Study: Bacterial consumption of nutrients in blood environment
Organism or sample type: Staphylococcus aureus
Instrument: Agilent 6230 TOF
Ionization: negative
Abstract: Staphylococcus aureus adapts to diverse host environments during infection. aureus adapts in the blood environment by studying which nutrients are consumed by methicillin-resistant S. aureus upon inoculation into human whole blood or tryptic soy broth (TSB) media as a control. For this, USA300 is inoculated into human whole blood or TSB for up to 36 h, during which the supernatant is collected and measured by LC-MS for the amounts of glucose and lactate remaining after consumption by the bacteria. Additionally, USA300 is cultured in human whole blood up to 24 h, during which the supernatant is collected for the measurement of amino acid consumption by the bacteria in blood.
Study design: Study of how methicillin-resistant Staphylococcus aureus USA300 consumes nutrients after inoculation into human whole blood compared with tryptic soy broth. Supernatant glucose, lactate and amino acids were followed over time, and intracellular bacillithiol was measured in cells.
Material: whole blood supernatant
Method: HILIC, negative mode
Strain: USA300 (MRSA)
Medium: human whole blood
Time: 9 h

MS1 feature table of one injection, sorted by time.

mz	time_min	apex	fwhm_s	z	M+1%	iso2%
271.005	2.70	1.3e4	8	-	-	-
461.900	2.70	1.2e4	14	-	-	-
368.979	2.70	1.0e4	10	-	-	-
667.968	2.70	8.7e3	7	-	-	-
542.156	2.70	7.4e3	8	-	-	-
787.926	2.70	7.2e3	6	-	-	-
126.980	2.70	6.3e3	7	-	-	-
452.276	2.72	2.1e4	13	1	31	-
187.005	2.72	1.5e4	24	-	-	-
586.915	2.72	1.2e4	10	-	-	-
466.129	2.72	1.1e4	14	-	-	-
422.165	2.72	7.8e3	9	-	-	-
488.939	2.72	6.9e3	9	-	-	-
1058.909	2.72	6.7e3	60	-	-	-
706.873	2.72	6.0e3	8	-	-	-
488.134	2.74	1.4e4	44	-	-	-
464.211	2.74	6.5e3	11	-	-	-
624.195	2.74	6.4e3	7	-	-	-
112.936	2.75	1.9e4	13	-	-	-
559.877	2.75	1.7e4	15	-	-	-
648.267	2.75	1.1e4	7	-	-	-
180.839	2.75	9.2e3	95	-	-	-
363.927	2.75	8.7e3	11	-	-	-
581.859	2.75	8.1e3	13	-	-	-
235.989	2.75	7.8e3	20	-	-	-
746.237	2.75	6.9e3	7	-	-	-
218.963	2.75	6.6e3	11	-	-	-
517.190	2.75	6.3e3	14	-	-	-
474.118	2.75	6.2e3	24	-	-	-
480.143	2.77	1.8e4	7	-	-	-
146.922	2.77	1.4e4	92	-	-	-
439.169	2.77	1.1e4	12	-	-	-
625.290	2.77	8.7e3	23	-	-	-
679.836	2.77	8.6e3	13	-	-	-
451.182	2.77	7.8e3	10	-	-	-
302.017	2.77	6.3e3	8	-	-	-
187.942	2.77	5.9e3	38	-	-	-
390.871	2.79	1.7e4	41	-	-	-
483.163	2.79	1.0e4	28	-	-	-
137.965	2.79	9.9e3	117	-	-	-
431.208	2.79	6.9e3	51	-	-	-
499.170	2.80	2.0e4	14	1	30	-
653.294	2.80	1.8e4	20	1	42	-
597.157	2.80	1.7e4	17	-	-	-
639.301	2.80	1.2e4	37	1	45	-
622.240	2.80	1.2e4	16	-	-	-
503.163	2.80	9.8e3	17	-	-	-
839.164	2.80	9.6e3	11	-	-	-
379.087	2.80	8.9e3	8	-	-	-
562.285	2.80	8.1e3	8	-	-	-
270.930	2.80	7.7e3	16	-	-	-
295.131	2.80	7.7e3	7	-	-	-
464.311	2.80	7.2e3	9	-	-	-
243.026	2.80	6.1e3	10	-	-	-
695.329	2.82	9.3e3	10	-	-	-
373.058	2.82	8.8e3	19	-	-	-
268.983	2.82	8.3e3	8	-	-	-
573.224	2.82	7.0e3	12	-	-	-
643.219	2.82	6.9e3	6	-	-	-
174.838	2.82	6.3e3	17	-	-	-
559.206	2.82	6.3e3	21	-	-	-
284.970	2.82	6.2e3	8	-	-	-
719.205	2.82	6.1e3	5	-	-	-
196.926	2.84	2.8e4	31	-	-	-
551.080	2.84	2.4e4	11	1	20	-
275.065	2.84	6.1e3	10	-	-	-
553.263	2.84	5.8e3	18	-	-	-
667.303	2.85	3.2e4	13	1	42	-
532.839	2.85	2.5e4	26	-	-	-
681.316	2.85	2.4e4	13	1	41	-
418.117	2.85	2.3e4	13	-	-	-
401.127	2.85	2.2e4	13	-	-	-
378.240	2.85	1.4e4	12	-	-	-
573.060	2.85	1.0e4	11	-	-	-
311.051	2.85	8.5e3	14	-	-	-
741.187	2.85	8.1e3	11	-	-	-
683.327	2.85	7.8e3	47	-	-	-
758.488	2.85	7.7e3	54	-	-	-
535.229	2.85	7.6e3	7	-	-	-
573.111	2.85	7.5e3	6	-	-	-
323.164	2.85	6.3e3	30	-	-	-
641.295	2.85	6.1e3	22	-	-	-
652.798	2.87	1.6e4	29	-	-	-
277.067	2.87	1.4e4	9	-	-	-
510.858	2.87	1.3e4	16	-	-	-
750.776	2.87	1.1e4	22	-	-	-
201.801	2.87	1.0e4	48	-	-	-
339.082	2.87	9.1e3	5	-	-	-
671.039	2.87	8.2e3	12	-	-	-
219.052	2.87	7.6e3	11	-	-	-
587.249	2.87	7.5e3	27	-	-	-
178.902	2.87	6.1e3	6	-	-	-
389.126	2.87	5.9e3	7	-	-	-
669.314	2.89	1.1e4	36	1	42	-
272.921	2.89	1.1e4	23	-	-	-
1037.993	2.89	1.0e4	16	-	-	-
147.023	2.89	8.6e3	20	-	-	-
806.988	2.89	5.8e3	49	-	-	-
469.137	2.90	1.6e4	25	-	-	-
455.119	2.90	8.7e3	34	-	-	-
772.757	2.90	7.9e3	30	-	-	-
511.061	2.90	6.6e3	10	-	-	-
161.038	2.90	6.3e3	12	-	-	-
133.946	2.92	2.3e4	49	-	-	-
379.097	2.92	1.3e4	8	-	-	-
655.301	2.92	1.1e4	25	-	-	-
208.947	2.92	1.1e4	8	-	-	-
436.280	2.92	1.1e4	9	-	-	-
534.258	2.92	1.1e4	10	-	-	-
353.208	2.92	7.5e3	8	-	-	-
317.028	2.92	7.4e3	11	-	-	-
296.046	2.92	6.7e3	8	-	-	-
239.008	2.92	6.6e3	9	-	-	-
570.798	2.92	6.3e3	23	-	-	-
279.062	2.92	5.9e3	12	-	-	-
389.118	2.92	5.9e3	9	-	-	-
160.969	2.94	1.6e4	93	-	-	-
176.841	2.94	1.5e4	100	-	-	-
274.898	2.94	1.1e4	35	-	-	-
62.987	2.95	2.2e4	97	-	-	-
434.863	2.95	2.0e4	33	-	-	-
576.803	2.95	1.1e4	38	-	-	-
194.037	2.95	6.1e3	9	-	-	-
554.822	2.97	1.7e4	30	-	-	-
223.038	2.97	7.3e3	12	-	-	-
503.154	2.97	7.3e3	12	-	-	-
529.106	2.97	6.8e3	60	-	-	-
250.058	2.99	1.5e4	16	-	-	-
1021.624	2.99	1.1e4	13	-	-	-
183.023	2.99	8.3e3	10	-	-	-
353.194	2.99	7.0e3	8	-	-	-
193.025	3.00	1.6e4	23	-	-	-
379.100	3.00	1.2e4	11	-	-	-
312.058	3.00	1.1e4	9	-	-	-
543.124	3.00	6.7e3	24	-	-	-
252.053	3.00	6.4e3	16	-	-	-
380.254	3.00	6.2e3	10	-	-	-
480.308	3.02	2.7e4	12	1	36	-
578.285	3.02	2.2e4	12	1	30	-
500.277	3.02	1.8e4	11	1	46	-
598.254	3.02	1.6e4	12	-	-	-
984.994	3.02	1.4e4	120	-	-	-
282.971	3.02	1.3e4	9	-	-	-
1037.997	3.02	9.0e3	12	-	-	-
1039.681	3.02	7.1e3	26	-	-	-
439.166	3.02	6.4e3	16	-	-	-
698.250	3.02	6.2e3	7	-	-	-
499.304	3.02	5.8e3	19	-	-	-
674.781	3.04	1.2e4	31	-	-	-
219.053	3.04	8.1e3	6	-	-	-
126.985	3.04	7.4e3	20	-	-	-
540.268	3.04	7.4e3	8	-	-	-
301.062	3.04	7.3e3	6	-	-	-
875.725	3.04	6.2e3	28	-	-	-
576.268	3.05	2.1e4	11	1	36	-
336.886	3.05	1.7e4	43	-	-	-
173.008	3.05	1.3e4	32	-	-	-
264.942	3.05	1.1e4	14	-	-	-
600.271	3.05	8.2e3	12	-	-	-
514.802	3.05	7.8e3	56	-	-	-
539.257	3.05	6.3e3	12	-	-	-
224.043	3.05	6.2e3	9	-	-	-
505.321	3.05	6.0e3	16	-	-	-
138.884	3.05	5.9e3	20	-	-	-
149.009	3.07	2.0e4	56	-	-	-
1025.668	3.07	1.6e4	52	1	89	41
195.042	3.07	1.5e4	43	-	-	-
277.040	3.07	1.3e4	8	-	-	-
293.055	3.07	1.3e4	13	-	-	-
847.694	3.07	8.9e3	36	1	68	-
997.638	3.07	8.8e3	48	1	81	-
218.966	3.07	8.6e3	44	-	-	-
309.150	3.07	8.3e3	21	-	-	-
293.175	3.07	6.7e3	39	-	-	-
493.220	3.07	6.3e3	9	-	-	-
478.291	3.09	3.0e4	10	1	27	-
63.992	3.09	3.0e4	109	-	-	-
225.059	3.09	2.8e4	13	-	-	-
209.028	3.09	2.6e4	44	-	-	-
1011.653	3.09	2.3e4	47	1	72	32
269.129	3.09	1.8e4	112	-	-	-
505.246	3.09	1.3e4	14	1	41	-
861.709	3.09	1.0e4	38	1	61	-
201.038	3.09	8.3e3	13	-	-	-
265.039	3.09	8.3e3	26	-	-	-
203.043	3.09	6.6e3	13	-	-	-
1057.384	3.09	6.5e3	19	-	-	-
489.123	3.09	6.1e3	14	-	-	-
696.226	3.09	5.8e3	9	-	-	-
456.845	3.10	1.3e4	39	-	-	-
174.954	3.10	9.4e3	13	-	-	-
492.235	3.10	6.0e3	15	-	-	-
326.046	3.10	6.0e3	16	-	-	-
394.845	3.12	9.9e3	65	-	-	-
696.762	3.12	7.3e3	30	-	-	-
452.805	3.12	6.2e3	53	-	-	-
165.020	3.14	2.6e4	92	-	-	-
417.075	3.14	2.4e4	86	-	-	-
252.908	3.14	1.5e4	76	-	-	-
243.047	3.14	9.3e3	25	-	-	-
